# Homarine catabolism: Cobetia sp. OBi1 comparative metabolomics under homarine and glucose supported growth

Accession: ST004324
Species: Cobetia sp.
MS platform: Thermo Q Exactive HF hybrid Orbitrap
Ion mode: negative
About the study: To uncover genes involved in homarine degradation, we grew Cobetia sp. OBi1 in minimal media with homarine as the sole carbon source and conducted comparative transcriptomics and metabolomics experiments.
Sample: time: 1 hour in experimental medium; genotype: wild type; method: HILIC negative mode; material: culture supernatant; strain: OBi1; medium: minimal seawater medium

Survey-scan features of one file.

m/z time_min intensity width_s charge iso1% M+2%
124.039 0.09 3.8e5 4 - - -
130.040 0.10 5.4e5 3 - - -
98.024 0.10 5.3e5 10 - - -
95.024 0.10 5.1e5 6 - - -
133.051 0.10 5.1e5 3 - - -
171.067 0.10 4.7e5 6 - - -
150.066 0.10 4.6e5 6 - - -
123.055 0.10 4.6e5 4 - - -
93.008 0.10 4.4e5 3 - - -
72.992 0.10 4.3e5 4 - - -
110.035 0.10 4.0e5 4 - - -
65.997 0.10 3.6e5 4 - - -
87.008 0.10 3.5e5 8 - - -
96.008 0.10 3.4e5 14 - - -
122.024 0.10 3.0e5 18 - - -
74.024 0.10 2.7e5 7 - - -
177.078 0.10 2.7e5 3 - - -
114.019 0.10 2.5e5 10 - - -
69.008 0.10 2.2e5 6 - - -
88.003 0.10 2.0e5 17 - - -
101.023 0.10 1.5e5 14 - - -
126.019 0.10 1.5e5 5 - - -
164.082 0.10 1.2e5 5 - - -
99.925 0.10 1.1e5 10 - - -
172.007 0.10 1.1e5 13 - - -
129.055 0.10 8.6e4 8 - - -
209.949 0.12 5.3e5 3 - - -
111.055 0.12 3.1e5 7 - - -
100.039 0.14 2.4e5 38 - - -
108.056 0.14 2.1e5 7 - - -
63.991 0.14 1.9e5 10 - - -
161.913 0.14 1.3e5 10 - - -
84.044 0.14 1.1e5 6 - - -
93.018 0.14 9.9e4 5 - - -
72.008 0.15 5.1e5 10 - - -
71.013 0.15 2.6e5 23 - - -
135.035 0.15 1.1e5 34 - - -
117.018 0.17 4.9e5 19 - - -
322.070 0.17 1.6e5 15 - - -
91.021 0.18 2.9e5 30 - - -
115.039 0.18 1.7e5 12 - - -
227.323 0.18 1.4e5 8 - - -
124.025 0.18 7.7e4 12 - - -
112.998 0.20 2.4e5 25 - - -
117.091 0.20 1.6e5 14 - - -
157.011 0.20 1.3e5 45 - - -
337.331 0.20 1.2e5 73 - - -
142.086 0.21 1.3e5 6 - - -
95.975 0.21 1.2e5 10 - - -
215.010 0.23 2.1e5 93 - - -
127.014 0.24 8.6e4 8 - - -
168.050 0.24 8.2e4 12 - - -
72.008 0.26 4.6e5 30 - - -
101.060 0.26 2.6e5 57 - - -
111.008 0.28 8.4e4 8 - - -
115.075 0.29 3.1e5 79 - - -
238.089 0.29 7.5e4 23 - - -
81.045 0.33 5.2e5 6 - - -
110.035 0.33 5.1e5 7 - - -
147.067 0.33 5.1e5 8 - - -
123.055 0.33 4.7e5 4 - - -
111.055 0.33 4.6e5 5 - - -
163.062 0.33 4.2e5 4 - - -
150.066 0.33 4.2e5 5 - - -
131.035 0.33 3.8e5 7 - - -
157.051 0.33 3.6e5 7 - - -
122.035 0.33 3.6e5 7 - - -
124.051 0.33 3.0e5 6 - - -
107.024 0.33 2.8e5 9 - - -
162.067 0.33 2.7e5 8 - - -
97.040 0.33 2.6e5 5 - - -
108.056 0.33 2.5e5 8 - - -
138.066 0.33 2.5e5 12 - - -
272.884 0.33 2.1e5 58 - - -
67.029 0.33 2.0e5 6 - - -
313.931 0.34 9.0e4 10 - - -
151.039 0.36 6.0e4 7 - - -
61.036 0.37 7.9e4 6 - - -
99.925 0.39 6.5e4 11 - - -
224.038 0.40 7.7e4 23 - - -
137.035 0.42 6.8e4 12 - - -
186.078 0.45 4.8e5 6 - - -
148.051 0.45 4.3e5 6 - - -
90.009 0.45 4.2e5 5 - - -
134.035 0.45 4.2e5 4 - - -
150.067 0.45 3.7e5 6 - - -
122.035 0.45 3.3e5 7 - - -
198.078 0.45 3.2e5 7 - - -
175.062 0.45 3.1e5 14 - - -
146.072 0.45 3.0e5 14 - - -
474.287 0.45 8.2e4 7 - - -
61.998 0.47 2.0e5 88 - - -
281.249 0.47 6.6e4 25 - - -
123.008 0.48 8.6e4 15 - - -
215.082 0.48 7.7e4 14 - - -
172.007 0.48 7.4e4 16 - - -
275.048 0.50 7.3e4 15 - - -
292.192 0.51 8.8e4 14 - - -
227.296 0.51 8.3e4 7 - - -
63.991 0.51 6.8e4 9 - - -
